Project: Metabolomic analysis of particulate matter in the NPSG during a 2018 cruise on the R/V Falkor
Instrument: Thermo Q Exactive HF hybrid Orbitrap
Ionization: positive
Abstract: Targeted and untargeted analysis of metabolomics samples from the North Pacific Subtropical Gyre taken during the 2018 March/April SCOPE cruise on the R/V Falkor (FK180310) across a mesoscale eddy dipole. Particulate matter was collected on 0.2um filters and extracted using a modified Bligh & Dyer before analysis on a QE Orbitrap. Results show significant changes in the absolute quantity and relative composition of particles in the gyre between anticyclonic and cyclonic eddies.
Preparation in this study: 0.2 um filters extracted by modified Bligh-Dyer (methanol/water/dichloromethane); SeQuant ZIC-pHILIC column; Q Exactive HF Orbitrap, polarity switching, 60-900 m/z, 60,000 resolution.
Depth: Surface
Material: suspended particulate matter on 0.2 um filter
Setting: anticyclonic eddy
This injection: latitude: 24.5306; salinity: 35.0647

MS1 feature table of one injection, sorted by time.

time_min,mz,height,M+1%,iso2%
10.34,83.086,4.3e4,-,-
10.36,135.081,1.0e5,-,-
10.36,285.133,5.1e4,-,-
10.36,175.112,5.1e4,-,-
10.37,215.128,1.6e5,-,-
10.37,118.062,1.5e5,-,-
10.37,207.138,6.1e4,-,-
10.37,222.149,5.8e4,-,-
10.37,346.186,5.2e4,-,-
10.39,106.050,1.7e5,-,-
10.39,258.134,8.5e4,-,-
10.39,152.047,6.1e4,-,-
10.39,438.998,5.6e4,-,-
10.39,283.282,5.3e4,-,-
10.39,195.088,4.9e4,-,-
10.39,286.165,4.2e4,-,-
10.40,294.155,4.3e4,-,-
10.42,88.040,6.4e4,-,-
10.42,350.181,6.3e4,-,-
10.42,264.180,4.5e4,-,-
10.43,299.185,4.2e4,-,-
10.45,278.211,4.7e4,-,-
10.46,238.052,2.1e5,24,31
10.46,221.088,1.4e5,-,-
10.46,165.127,6.3e4,-,-
10.46,95.546,5.8e4,-,-
10.46,272.185,4.5e4,-,-
10.46,117.102,4.2e4,-,-
10.46,344.207,4.1e4,-,-
10.46,227.295,3.8e4,-,-
10.49,171.102,2.4e5,-,-
10.49,140.082,9.5e4,-,-
10.49,297.170,6.0e4,-,-
10.49,216.972,5.5e4,-,-
10.49,295.190,5.0e4,-,-
10.49,203.091,4.8e4,-,-
10.49,271.190,4.7e4,-,-
10.49,127.112,4.5e4,-,-
10.49,154.005,4.3e4,-,-
10.49,184.097,4.1e4,-,-
10.51,334.186,2.8e5,-,-
10.51,254.030,6.5e4,-,-
10.52,144.004,4.3e4,-,-
10.54,141.014,4.5e4,-,-
10.55,119.069,4.3e4,-,-
10.57,148.106,1.0e5,-,-
10.57,95.050,9.5e4,-,-
10.57,163.075,7.6e4,-,-
10.57,184.038,5.8e4,-,-
10.57,261.133,5.3e4,-,-
10.57,160.012,5.2e4,-,-
10.57,266.123,4.4e4,-,-
10.57,125.020,4.3e4,-,-
10.57,214.108,4.2e4,-,-
10.58,408.223,8.0e4,-,-
10.58,218.102,5.4e4,-,-
10.58,130.967,4.5e4,-,-
10.58,438.998,4.4e4,-,-
10.60,229.143,1.4e5,-,-
10.60,348.070,6.6e4,-,-
10.60,346.186,5.5e4,-,-
10.60,224.037,5.2e4,-,-
10.60,378.248,5.0e4,-,-
10.60,96.958,4.9e4,-,-
10.60,159.117,4.3e4,-,-
10.60,258.170,4.0e4,-,-
10.61,101.060,2.1e5,-,-
10.61,173.081,6.3e4,-,-
10.61,416.051,5.7e4,-,-
10.61,149.060,5.6e4,-,-
10.61,337.204,5.3e4,-,-
10.61,244.191,4.6e4,-,-
10.61,275.149,4.5e4,-,-
10.61,177.055,4.4e4,-,-
10.61,240.123,4.2e4,-,-
10.63,239.164,8.0e4,-,-
10.63,183.078,6.5e4,-,-
10.63,128.954,6.0e4,-,-
10.63,140.107,5.4e4,-,-
10.63,175.112,5.2e4,-,-
10.64,113.071,7.2e4,-,-
10.64,145.001,7.2e4,-,-
10.64,223.987,5.7e4,-,-
10.64,226.144,5.4e4,-,-
10.64,153.102,5.1e4,-,-
10.64,222.149,4.7e4,-,-
10.64,129.066,4.0e4,-,-
10.66,154.086,1.1e5,-,-
10.66,138.055,6.3e4,-,-
10.66,315.180,5.9e4,-,-
10.66,143.067,4.3e4,-,-
10.67,151.087,1.1e5,-,-
10.67,95.049,8.1e4,-,-
10.67,153.127,5.8e4,-,-
10.67,106.038,4.3e4,-,-
10.69,159.076,1.2e5,-,-
10.69,98.069,6.6e4,-,-
10.69,127.112,5.3e4,-,-
10.69,60.056,4.6e4,-,-
10.71,105.070,1.2e5,-,-
